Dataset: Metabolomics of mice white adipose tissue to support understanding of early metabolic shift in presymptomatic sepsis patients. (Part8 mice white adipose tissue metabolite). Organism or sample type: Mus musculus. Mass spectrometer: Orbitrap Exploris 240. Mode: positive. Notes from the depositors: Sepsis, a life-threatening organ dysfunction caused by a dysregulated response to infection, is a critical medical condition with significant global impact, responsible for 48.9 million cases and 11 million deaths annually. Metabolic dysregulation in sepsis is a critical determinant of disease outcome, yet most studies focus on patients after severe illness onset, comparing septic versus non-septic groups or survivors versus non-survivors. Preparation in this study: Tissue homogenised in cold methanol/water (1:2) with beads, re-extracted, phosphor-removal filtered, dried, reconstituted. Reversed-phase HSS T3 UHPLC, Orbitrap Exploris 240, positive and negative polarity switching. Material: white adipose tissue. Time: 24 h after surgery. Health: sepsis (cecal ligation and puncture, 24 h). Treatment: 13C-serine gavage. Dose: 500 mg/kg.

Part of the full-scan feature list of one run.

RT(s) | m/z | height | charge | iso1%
3 | 150.969 | 6.4e5 | - | -
4 | 132.958 | 1.5e6 | - | -
5 | 117.959 | 1.1e6 | - | -
8 | 150.969 | 1.0e6 | 1 | 2
8 | 104.963 | 3.0e5 | - | -
11 | 96.982 | 2.0e5 | - | -
11 | 81.954 | 1.9e5 | - | -
11 | 79.956 | 4.2e5 | - | -
13 | 173.029 | 2.5e5 | - | -
13 | 118.086 | 9.1e5 | - | -
15 | 159.013 | 7.9e5 | 1 | 3
15 | 118.086 | 9.0e5 | - | -
17 | 431.819 | 5.2e5 | - | -
20 | 118.086 | 8.3e5 | - | -
23 | 400.800 | 1.9e5 | 1 | 18
25 | 118.086 | 9.1e5 | - | -
29 | 117.959 | 1.5e6 | - | -
33 | 462.825 | 3.0e5 | - | -
37 | 118.086 | 8.3e5 | - | -
37 | 89.964 | 6.0e5 | - | -
41 | 89.964 | 7.0e5 | - | -
41 | 118.086 | 8.8e5 | - | -
41 | 135.969 | 3.7e5 | - | -
51 | 263.889 | 2.4e5 | - | -
51 | 176.972 | 1.9e5 | - | -
53 | 89.964 | 6.9e5 | - | -
53 | 264.873 | 3.0e5 | - | -
54 | 73.969 | 3.7e5 | - | -
55 | 265.145 | 1.6e6 | 1 | 9
55 | 302.140 | 8.0e5 | - | -
55 | 256.134 | 7.9e5 | - | -
55 | 259.143 | 5.6e5 | - | -
55 | 85.089 | 3.5e5 | - | -
55 | 301.152 | 2.6e5 | - | -
55 | 297.115 | 2.4e5 | - | -
55 | 313.310 | 2.3e5 | 1 | 23
55 | 309.141 | 2.2e5 | - | -
55 | 172.992 | 2.1e5 | - | -
55 | 301.113 | 1.6e5 | - | -
55 | 293.119 | 1.4e6 | 1 | 10
55 | 449.078 | 1.3e6 | 1 | 17
55 | 130.142 | 8.2e5 | - | -
55 | 217.239 | 4.9e5 | - | -
55 | 261.138 | 2.3e5 | - | -
55 | 275.244 | 1.8e5 | - | -
55 | 453.075 | 1.7e5 | - | -
56 | 118.966 | 1.9e5 | - | -
57 | 119.959 | 1.9e5 | - | -
57 | 147.163 | 4.2e5 | 1 | 7
58 | 208.087 | 6.9e5 | 1 | 9
58 | 75.092 | 6.8e5 | - | -
58 | 246.090 | 2.9e5 | - | -
58 | 218.186 | 2.1e5 | - | -
61 | 132.998 | 7.3e5 | 1 | 6
61 | 105.003 | 7.2e5 | 1 | 4
61 | 248.090 | 3.4e5 | - | -
61 | 362.885 | 2.3e5 | - | -
61 | 232.928 | 1.3e6 | 1 | 3
61 | 86.993 | 1.1e6 | 1 | 13
61 | 234.961 | 1.1e6 | 1 | 14
61 | 102.970 | 1.1e6 | - | -
61 | 101.008 | 1.0e6 | 1 | 14
61 | 148.976 | 9.5e5 | - | -
61 | 214.918 | 8.6e5 | - | -
61 | 116.986 | 7.9e5 | - | -
61 | 248.900 | 6.6e5 | - | -
61 | 218.984 | 5.2e5 | 1 | 24
61 | 250.939 | 3.8e5 | - | -
61 | 254.084 | 3.8e5 | - | -
61 | 114.988 | 3.6e5 | 1 | 15
61 | 68.982 | 3.3e5 | - | -
61 | 346.908 | 3.3e5 | 1 | 16
61 | 230.890 | 2.5e5 | - | -
61 | 232.999 | 2.4e5 | - | -
61 | 198.940 | 2.4e5 | - | -
61 | 125.953 | 2.3e5 | - | -
61 | 311.142 | 2.0e5 | - | -
61 | 458.856 | 2.0e5 | - | -
61 | 120.020 | 1.9e5 | - | -
61 | 256.081 | 1.9e5 | - | -
61 | 86.009 | 1.9e5 | - | -
61 | 301.113 | 1.8e5 | - | -
61 | 147.014 | 1.8e5 | - | -
61 | 88.953 | 1.8e5 | - | -
61 | 537.661 | 1.8e5 | 2 | 39
61 | 151.009 | 1.7e5 | - | -
61 | 474.830 | 1.6e5 | - | -
61 | 249.949 | 1.6e5 | 1 | 15
61 | 303.110 | 1.6e5 | - | -
62 | 89.107 | 8.0e5 | - | -
63 | 105.003 | 5.3e5 | - | -
63 | 86.096 | 1.8e5 | - | -
63 | 133.097 | 1.2e6 | - | -
63 | 116.071 | 1.2e6 | - | -
63 | 627.201 | 4.3e5 | - | -
63 | 83.060 | 2.5e5 | - | -
63 | 70.065 | 2.4e5 | - | -
64 | 261.037 | 7.0e5 | - | -
65 | 134.069 | 8.1e5 | - | -
65 | 113.084 | 5.8e5 | - | -
65 | 304.895 | 4.3e5 | - | -
65 | 193.035 | 4.2e5 | - | -
65 | 155.079 | 3.4e5 | - | -
65 | 236.907 | 1.7e5 | - | -
65 | 212.852 | 1.4e6 | - | -
65 | 124.923 | 1.3e6 | - | -
65 | 287.086 | 1.2e6 | - | -
65 | 142.948 | 1.0e6 | - | -
65 | 298.187 | 6.7e5 | 1 | 17
65 | 174.896 | 6.6e5 | - | -
65 | 158.922 | 6.2e5 | - | -
65 | 316.879 | 5.4e5 | - | -
65 | 198.876 | 4.2e5 | - | -
65 | 320.869 | 4.0e5 | - | -
65 | 305.001 | 2.8e5 | - | -
65 | 174.009 | 2.7e5 | - | -
65 | 490.809 | 2.3e5 | - | -
65 | 396.872 | 2.3e5 | - | -
65 | 171.053 | 2.3e5 | - | -
65 | 275.208 | 2.2e5 | - | -
65 | 336.842 | 2.1e5 | - | -
65 | 156.042 | 1.6e5 | - | -
66 | 120.966 | 6.5e5 | - | -
66 | 320.975 | 2.8e5 | - | -
66 | 297.034 | 2.2e5 | - | -
66 | 84.911 | 2.2e5 | - | -
66 | 294.855 | 1.8e5 | - | -
67 | 283.019 | 7.4e5 | 1 | 9
67 | 275.053 | 5.5e5 | - | -
67 | 298.993 | 4.5e5 | - | -
67 | 164.008 | 4.5e5 | - | -
67 | 184.108 | 4.2e5 | - | -
67 | 70.065 | 2.0e5 | - | -
67 | 179.982 | 1.9e5 | - | -
67 | 76.039 | 1.3e6 | - | -
67 | 185.960 | 1.2e6 | - | -
67 | 142.026 | 8.9e5 | - | -
67 | 205.155 | 7.8e5 | - | -
67 | 173.021 | 7.4e5 | - | -
67 | 98.984 | 7.3e5 | - | -
67 | 417.257 | 6.2e5 | - | -
67 | 155.043 | 5.7e5 | - | -
67 | 201.934 | 5.5e5 | - | -
67 | 243.026 | 5.4e5 | - | -
67 | 209.132 | 5.3e5 | - | -
67 | 161.128 | 5.1e5 | - | -
67 | 285.121 | 3.8e5 | - | -
67 | 109.028 | 3.6e5 | - | -
67 | 195.003 | 3.3e5 | - | -
67 | 243.109 | 2.8e5 | - | -
67 | 84.081 | 2.8e5 | - | -
67 | 318.177 | 2.5e5 | - | -
67 | 223.075 | 2.0e5 | - | -
68 | 170.092 | 1.5e6 | - | -
68 | 169.986 | 1.1e6 | - | -
68 | 88.039 | 1.1e6 | - | -
68 | 86.097 | 1.1e6 | - | -
68 | 163.978 | 1.0e6 | - | -
68 | 116.034 | 5.2e5 | - | -
68 | 87.055 | 4.9e5 | - | -
68 | 178.059 | 3.0e5 | - | -
68 | 191.139 | 2.8e5 | - | -
68 | 157.074 | 2.8e5 | - | -
68 | 74.024 | 2.2e5 | - | -
68 | 262.051 | 1.9e5 | - | -
68 | 412.113 | 1.6e5 | - | -
69 | 222.029 | 1.3e6 | - | -
69 | 108.011 | 8.9e5 | - | -
69 | 109.076 | 6.9e5 | - | -
69 | 185.071 | 6.8e5 | - | -
69 | 398.033 | 4.2e5 | - | -
69 | 275.172 | 3.9e5 | - | -
69 | 127.021 | 2.8e5 | - | -
69 | 331.070 | 1.9e5 | - | -
69 | 262.140 | 1.8e5 | - | -
69 | 304.956 | 1.6e5 | - | -
69 | 143.049 | 1.6e5 | - | -
69 | 367.139 | 7.4e5 | - | -
69 | 196.968 | 3.3e5 | - | -
69 | 290.100 | 2.7e5 | - | -
69 | 385.962 | 1.6e5 | - | -
70 | 216.063 | 1.3e6 | 1 | 7
70 | 218.150 | 9.2e5 | 1 | 12
70 | 198.053 | 2.9e5 | - | -
70 | 92.016 | 1.8e5 | - | -
71 | 189.980 | 2.0e5 | - | -
71 | 248.160 | 1.7e5 | - | -
71 | 101.071 | 8.3e5 | - | -
71 | 326.109 | 7.4e5 | - | -
71 | 227.114 | 6.6e5 | - | -
71 | 169.058 | 5.3e5 | - | -
71 | 290.087 | 5.2e5 | - | -
71 | 308.097 | 3.6e5 | - | -
71 | 148.074 | 2.0e5 | - | -
71 | 250.122 | 1.7e5 | - | -
72 | 132.066 | 3.5e5 | - | -
73 | 247.058 | 6.9e5 | - | -
73 | 221.077 | 2.3e5 | - | -
73 | 102.055 | 1.5e6 | - | -
73 | 537.195 | 1.4e6 | - | -
